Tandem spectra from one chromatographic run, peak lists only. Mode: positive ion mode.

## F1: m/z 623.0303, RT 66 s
strong (>30%): 477.9892 540.0069 558.0150 623.0320
medium (5-30%): 289.9433 290.9271 292.9240 331.9527 351.9614 393.9725 413.9745 415.9753 455.9888 457.9826 475.9930 541.0032
weak (<5%): 353.9538 373.9697

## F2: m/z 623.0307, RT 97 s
strong (>30%): 477.9889 540.0053 623.0319
medium (5-30%): 289.9426 331.9521 351.9609 393.9695 413.9774 415.9710 455.9857 475.9947 478.9892 541.0101 558.0139
weak (<5%): 269.9365 353.9552 395.9669 457.9829

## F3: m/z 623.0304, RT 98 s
strong (>30%): 477.9885 540.0054 623.0319
medium (5-30%): 289.9418 331.9516 351.9610 393.9693 413.9762 415.9728 455.9854 475.9955 541.0068 558.0174
weak (<5%): 287.9449 290.9248 333.9496 373.9640 478.9889

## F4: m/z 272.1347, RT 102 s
strong (>30%): 125.0712 153.0656 195.0761 213.0871
medium (5-30%): 102.0542 110.0622 112.0887 116.0739 141.1030 152.0808 154.0694 156.0768 167.0832 171.0828 196.0779 255.1099 272.1328
weak (<5%): 214.0927

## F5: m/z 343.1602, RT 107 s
strong (>30%): 127.0860 189.0860
medium (5-30%): 110.0725 128.0893 155.0820 156.0834 190.0871 286.1414
weak (<5%): 126.0563 129.1040 145.0601 145.0948 171.0749 173.0858 189.0583 223.1061 268.1316 287.1414

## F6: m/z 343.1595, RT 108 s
strong (>30%): 127.0857 189.0864
medium (5-30%): 110.0736 128.0878 155.0797 172.0769
weak (<5%): 118.0864 125.0744 126.9851 139.0771 142.0540 147.1115 194.0936 208.0623 208.1017 231.0608 249.0993 286.1454

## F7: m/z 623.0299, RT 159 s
strong (>30%): 477.9887 540.0058 558.0163 623.0325
medium (5-30%): 289.9427 331.9525 333.9485 351.9598 393.9712 413.9765 415.9710 455.9881 457.9813 475.9917 541.0079
weak (<5%): 290.9268 373.9643 478.9876

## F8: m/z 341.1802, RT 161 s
strong (>30%): 130.0482 147.0773 244.1305
medium (5-30%): 127.0875 129.1019 130.0888 131.0519 141.0977 148.0578 152.0299 173.0593 195.0763 227.1088 228.1323 240.1241 259.9995 311.1259 341.1794

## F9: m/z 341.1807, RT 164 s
strong (>30%): 130.0521 147.0774 244.1292
medium (5-30%): 98.0608 107.0835 109.0393 113.0889 152.0827 156.9692 163.0802 168.1177 178.0966 184.1049 187.0766 221.0943 227.1015 240.1008 341.1828

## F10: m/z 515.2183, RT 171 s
strong (>30%): 515.2239
medium (5-30%): 122.0490 129.0995 155.0441 157.0533 187.0213 205.0841 208.0795 291.1630 294.1156 297.1540 299.0198 304.1382 344.1587 387.1770 456.1808 497.2191 498.2015

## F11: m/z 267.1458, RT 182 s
strong (>30%): 211.1082
medium (5-30%): 102.0518 110.0721 120.0660 120.0853 122.0728 133.1129 139.1306 141.0592 175.1264 183.1158 203.9459 209.1403 211.1716 218.1048 239.1540 247.0775 261.1474

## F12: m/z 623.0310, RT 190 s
strong (>30%): 477.9893 540.0066 558.0187 623.0332
medium (5-30%): 289.9444 331.9544 351.9589 353.9550 393.9696 413.9780 415.9725 455.9872 457.9843 475.9954 541.0094
weak (<5%): 287.9466 373.9631 478.9934

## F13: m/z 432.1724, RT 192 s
strong (>30%): 189.0868
medium (5-30%): 129.1033 153.1016 173.0539 190.0887 217.0811 387.2066
weak (<5%): 96.0799 113.0529 124.0757 139.0564 145.0621 181.0957 199.1053 210.1067 231.0687 344.1677 376.1576

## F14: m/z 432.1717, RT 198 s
strong (>30%): 189.0885
medium (5-30%): 145.0586 173.0544 190.0924 231.1013 286.1504 302.1345
weak (<5%): 127.0849 153.0979 172.9682 186.1254 193.0470 200.1033 231.1379 243.0304 304.0889 377.7040 416.1910

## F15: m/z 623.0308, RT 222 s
strong (>30%): 477.9892 540.0060 558.0166 623.0323
medium (5-30%): 269.9373 289.9421 331.9524 351.9601 393.9708 413.9765 415.9718 455.9888 457.9817 475.9949 541.0078
weak (<5%): 287.9471 329.9572 478.9930

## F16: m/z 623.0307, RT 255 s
strong (>30%): 477.9895 540.0063 623.0318
medium (5-30%): 289.9415 331.9526 351.9585 393.9716 413.9762 415.9716 455.9877 475.9945 541.0091 558.0164
weak (<5%): 125.9912 290.9274 329.9566 353.9546 457.9821

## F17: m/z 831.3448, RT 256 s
strong (>30%): 204.0858
medium (5-30%): 100.0325 126.0545 127.0534 145.0447 163.0650 186.0790 187.0763 205.0916 208.9662 222.0997 407.1578 425.1924 437.0775 450.0338 488.1280 628.2584 831.3558

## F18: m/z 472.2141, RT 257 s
strong (>30%): 472.2159
medium (5-30%): 102.0556 115.0839 141.0674 148.0588 170.0434 181.0953 205.0795 209.0914 223.1191 226.1193 233.1011 240.1454 251.1121 283.1433 308.1303 343.1764 344.1746

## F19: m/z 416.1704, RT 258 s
strong (>30%): 120.9651
medium (5-30%): 109.0281 126.0538 138.0540 138.9780 149.0636 155.0818 162.0186 189.0816 204.0842 218.9425 229.1503 238.9410 254.9509 256.9420 258.1478 270.0664 336.9053

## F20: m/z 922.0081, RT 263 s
strong (>30%): 922.0067
medium (5-30%): 98.9858 332.8828 350.8967 430.8663 528.8351
weak (<5%): 136.9363 251.0213 349.1706 381.1803 416.8609 432.9778 477.1522 531.9424 579.8024 629.2798

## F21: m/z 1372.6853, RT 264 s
strong (>30%): 196.9594 294.9371 392.9157 490.8946 588.8680
medium (5-30%): 153.0407 492.8942 686.8412 784.8111
weak (<5%): 98.9837 198.9628 292.1690 295.1786 343.0572 394.9082 590.8783 683.7323 882.7733

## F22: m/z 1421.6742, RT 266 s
strong (>30%): 196.9607 294.9391 392.9149 490.8872 588.8688 686.8438
medium (5-30%): 153.0401 251.0181 349.0008 393.9138 441.0323 446.9644 544.9585 641.7817 784.8180 882.7993 980.7805 1176.7268

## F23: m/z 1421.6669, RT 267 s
strong (>30%): 196.9610 294.9395 392.9180 490.8924 588.8663 686.8435
medium (5-30%): 98.9845 394.9176 543.8060 544.9482 784.8226 786.8104 882.7863 980.7827 1176.7323
weak (<5%): 153.0453 446.9582 982.7980

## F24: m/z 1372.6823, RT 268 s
strong (>30%): 196.9608 294.9369 392.9151 490.8944 588.8652
medium (5-30%): 98.9838 686.8546 784.8187 882.7971 980.7801
weak (<5%): 163.0682 198.9629 214.9873 349.0036 491.8967 492.8957 590.8804 882.8615

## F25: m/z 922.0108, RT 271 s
strong (>30%): 922.0139
medium (5-30%): 325.1065 332.8828 350.8616 350.8923 430.8598 528.8422
weak (<5%): 196.9634 208.0715 331.2308 337.6951 351.0934 368.9086 381.6572 430.2096 434.8209 448.8659 525.7809

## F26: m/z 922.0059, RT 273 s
strong (>30%): 430.8664 922.0077
medium (5-30%): 136.9416 325.1110 332.8404 350.9008 448.8671 528.8481
weak (<5%): 185.0862 234.9225 289.0936 307.0454 351.9009 356.8704 527.7359 532.2588 534.8167 630.0805

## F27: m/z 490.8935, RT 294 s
strong (>30%): 98.9836 196.9595
medium (5-30%): 116.9952 117.0166 132.0662 136.9315 256.9292 271.0319 280.1199 294.9745 340.1420 454.2667
weak (<5%): 359.1102 361.8531

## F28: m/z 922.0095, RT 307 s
strong (>30%): 922.0091
medium (5-30%): 142.9384 163.0645 218.9427 388.8281 416.8591 443.8322 530.0892 532.9764 610.8266
weak (<5%): 332.8954 430.8696 434.0385 442.9330 452.9895 518.1911 534.1464

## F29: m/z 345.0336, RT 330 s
strong (>30%): 98.9841
medium (5-30%): 147.0775 148.0752 152.0588 173.0201 244.1310 245.1285
weak (<5%): 114.0577 117.0629 130.0481 136.9245 153.0440 154.0593 187.9182 190.9629 197.1236 274.1671 326.9512

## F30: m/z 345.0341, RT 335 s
strong (>30%): 98.9842
medium (5-30%): 114.0540 116.9920 173.0217 244.1299
weak (<5%): 99.0152 100.9913 130.0485 135.0304 147.0746 152.0566 183.0434 210.9697 228.9826 245.1265 246.9874 265.0031 326.9629

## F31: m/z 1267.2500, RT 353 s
strong (>30%): 261.0372 325.1126 423.0896 487.1641
medium (5-30%): 163.0598 289.0932 326.1172 424.0912 488.1718 521.0694 585.1462 649.2187 650.2204 747.1903 748.2011 845.1714
weak (<5%): 145.0492 279.0467

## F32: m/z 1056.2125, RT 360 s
strong (>30%): 261.0365 325.1122 423.0889 487.1646
medium (5-30%): 145.0513 163.0596 225.0158 326.1165 424.0955 488.1695 521.0688 585.1412 649.2189 650.2220 747.1932 748.1951 845.1815
weak (<5%): 846.1678

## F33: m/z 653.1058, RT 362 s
strong (>30%): 145.0497 261.0360 344.0859 461.0346
medium (5-30%): 97.0266 98.9842 127.0411 163.0627 225.0107 226.0181 325.1064 345.0917 346.0816 347.0898 462.0431 506.1369 540.9994 559.0103

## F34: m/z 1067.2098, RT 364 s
strong (>30%): 261.0361 325.1129 423.0896 445.0684 487.1658 747.1985
medium (5-30%): 163.0606 225.0168 326.1170 347.0934 424.0960 446.0702 488.1685 521.0663 649.2200 748.2046 845.1714 867.1498

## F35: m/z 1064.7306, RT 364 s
strong (>30%): 261.0379 325.1137 423.0921 445.0716 487.1684 747.1921 867.1550
medium (5-30%): 163.0605 326.1133 347.0995 424.0903 521.0665 649.2170 650.2180 748.1893 769.1899 845.1708 868.1480

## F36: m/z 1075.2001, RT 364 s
strong (>30%): 261.0346 325.1113 423.0863 487.1703 883.1136
medium (5-30%): 163.0619 326.1176 445.0735 506.1455 555.1359 559.0191 585.1442 649.2172 668.1906 717.1704 747.2033 785.1434 884.1044

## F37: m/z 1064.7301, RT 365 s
strong (>30%): 261.0375 325.1138 423.0901 445.0736 487.1677 747.2012
medium (5-30%): 163.0589 262.0441 326.1160 347.0970 424.0973 521.0685 649.2234 748.2044 769.1820 845.1713 867.1558 868.1534

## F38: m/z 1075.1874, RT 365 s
strong (>30%): 261.0391 325.1133 423.0897 883.1261
medium (5-30%): 163.0565 289.0935 344.0939 445.0721 487.1721 506.1478 649.2149 668.6978 717.1952 747.1999 766.1845 785.1611 867.1578 884.1191

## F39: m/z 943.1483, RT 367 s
strong (>30%): 163.0576 261.0370 325.1112
medium (5-30%): 98.9839 145.0482 225.0161 263.0438 326.1164 347.0923 423.0907 424.0927 487.1594
weak (<5%): 127.0402 262.0396 378.0120 469.5235 488.1541 542.0931

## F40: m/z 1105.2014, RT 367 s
strong (>30%): 261.0327 325.1120 423.0914 487.1668 747.1959
medium (5-30%): 163.0629 225.0170 262.0363 326.1153 424.0985 488.1663 521.0633 585.1328 649.2131 650.2166 748.1998 845.1823 846.1684

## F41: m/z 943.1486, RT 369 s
strong (>30%): 261.0386 325.1138
medium (5-30%): 98.9852 145.0515 163.0573 225.0106 289.0895 326.1217 423.0932 424.0964 487.1778 649.2274
weak (<5%): 127.0346 347.0823 538.0967 626.3364 747.1909 776.4667

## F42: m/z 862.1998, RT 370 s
strong (>30%): 145.0494 163.0580 261.0365 325.1130 347.0951
medium (5-30%): 98.9833 127.0366 225.0157 262.0399 289.0902 326.1165 344.0869 423.0879 445.0833 461.0358 506.1415 559.0167 785.1412

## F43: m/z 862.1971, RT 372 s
strong (>30%): 145.0502 261.0365 325.1136 347.0953
medium (5-30%): 98.9835 127.0395 163.0586 225.0174 262.0375 289.0884 344.0860 423.0871 445.0715 461.0395 487.1727 506.1479 559.0119 785.1387

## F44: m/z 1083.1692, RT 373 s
strong (>30%): 261.0342 325.1147 423.0877 898.0859
medium (5-30%): 145.0461 225.0184 326.1090 347.0942 445.0662 487.1734 489.1571 573.9841 649.2252 737.0306 747.2072 800.1137 883.1206 901.1102

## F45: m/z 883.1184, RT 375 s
strong (>30%): 461.0340
medium (5-30%): 145.0480 163.0602 256.9672 270.1080 347.0941 363.0678 378.0147 411.9196 421.0578 458.1928 462.0372 463.0658 475.9936 479.0493 559.0048 665.0976 785.1458

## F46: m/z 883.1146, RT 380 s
strong (>30%): 461.0387 479.0486 559.0174
medium (5-30%): 163.0614 225.0181 275.9839 286.1461 325.1089 347.0922 363.0687 382.0532 382.9721 409.2115 419.0288 462.0332 463.0533 541.0180 785.1499

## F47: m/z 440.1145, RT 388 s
strong (>30%): 98.9841 127.0393 145.0498
medium (5-30%): 97.0291 109.0291 116.9951 144.0615 162.0787 163.0541 190.9667 225.0133 237.0297 261.0385 263.0622 298.9813 316.9948 324.1315 344.0885

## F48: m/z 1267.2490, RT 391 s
strong (>30%): 261.0350 325.1143 423.0904 487.1685 649.2112
medium (5-30%): 145.0477 163.0625 262.0388 289.0856 326.1182 424.1025 488.1646 521.0651 585.1411 586.1455 650.2056 747.1972 845.1826

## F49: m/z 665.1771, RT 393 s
strong (>30%): 225.0873 243.0970
medium (5-30%): 129.0654 132.0684 152.0576 197.0891 213.0970 226.0908 228.0931 241.0853 244.1007 245.1543 261.0356 265.0691 462.0343 622.0280 623.0288
weak (<5%): 145.0435

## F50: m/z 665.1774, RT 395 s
strong (>30%): 225.0854 243.0982
medium (5-30%): 98.9852 142.9379 145.0471 163.0618 197.0902 226.0981 622.0284 623.0280
weak (<5%): 110.0686 242.0794 259.0928 261.0320 363.0488 453.2903 455.9902 462.0485

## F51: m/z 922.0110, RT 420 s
strong (>30%): 922.0089
medium (5-30%): 348.0664 348.0991 349.8833 378.0302 388.9975 573.9741 690.8983 762.1750 789.9579
weak (<5%): 330.1372

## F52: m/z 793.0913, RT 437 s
strong (>30%): 348.0717
medium (5-30%): 136.0604 137.0640 347.0970 349.0809 623.0341
weak (<5%): 163.0599 175.1074 302.1680 348.0028 350.0764 435.2239 446.0808

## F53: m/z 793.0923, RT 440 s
strong (>30%): 348.0679
medium (5-30%): 136.0593 349.0714
weak (<5%): 102.0883 160.9122 163.0641 213.1261 269.0738 347.0894 429.2547 468.0765 496.0588 597.4708 624.0240 680.7170 773.3191

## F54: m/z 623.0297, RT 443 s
strong (>30%): 477.9891 540.0059 558.0159 623.0325
medium (5-30%): 289.9431 331.9527 351.9599 373.9634 393.9698 413.9763 415.9726 455.9865 457.9835 475.9944 541.0076
weak (<5%): 291.9399 353.9536 559.0188

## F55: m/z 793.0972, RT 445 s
strong (>30%): 136.0598 348.0706
medium (5-30%): 127.0325 137.0660 263.0866 340.0019 347.0956 349.0769
weak (<5%): 580.2643 657.9874

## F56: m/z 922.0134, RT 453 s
strong (>30%): 922.0156
medium (5-30%): 166.0839 185.0389 290.1761 303.1385 347.0950 348.0688 381.0351 386.0216 439.3412 555.9300 596.9232 619.6499 683.7216 694.8052 715.9855 789.9770 885.7104

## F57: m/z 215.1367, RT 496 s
strong (>30%): 125.0701 173.1081 198.1039
medium (5-30%): 96.0807 100.0388 100.0791 107.0637 126.0742 127.0546 130.0634 133.0753 154.0840 158.0766 158.0962 170.0611 174.1038 199.1082 200.0892

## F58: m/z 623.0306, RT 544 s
strong (>30%): 477.9864 540.0051 623.0316
medium (5-30%): 136.0619 289.9450 331.9526 351.9597 393.9698 413.9748 415.9717 455.9863 457.9799 475.9926 541.0079 558.0180
weak (<5%): 353.9529 373.9653 478.9885

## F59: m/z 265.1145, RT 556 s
strong (>30%): 182.0495
medium (5-30%): 96.0676 110.0581 134.0435 136.0627 143.1167 152.1151 158.1016 169.0269 173.0711 183.0509 191.0373 194.0478 201.0504 204.1035 204.1350 248.0958 258.8870

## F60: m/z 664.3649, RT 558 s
strong (>30%): 229.1549 244.1297
medium (5-30%): 136.0641 147.0784 148.0801 169.1340 197.1269 245.1199 245.1419 322.1811 326.1595 326.2035 327.2159 348.0691 393.2566 421.2539 440.2570 622.0439

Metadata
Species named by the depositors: Colostethus panamansis
Mass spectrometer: maXis
Study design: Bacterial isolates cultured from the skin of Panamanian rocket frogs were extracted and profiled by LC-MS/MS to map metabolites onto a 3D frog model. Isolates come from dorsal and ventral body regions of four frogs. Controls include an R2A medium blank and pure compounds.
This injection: extract: ethyl acetate; setting: dorsal skin; medium: R2A broth
Project: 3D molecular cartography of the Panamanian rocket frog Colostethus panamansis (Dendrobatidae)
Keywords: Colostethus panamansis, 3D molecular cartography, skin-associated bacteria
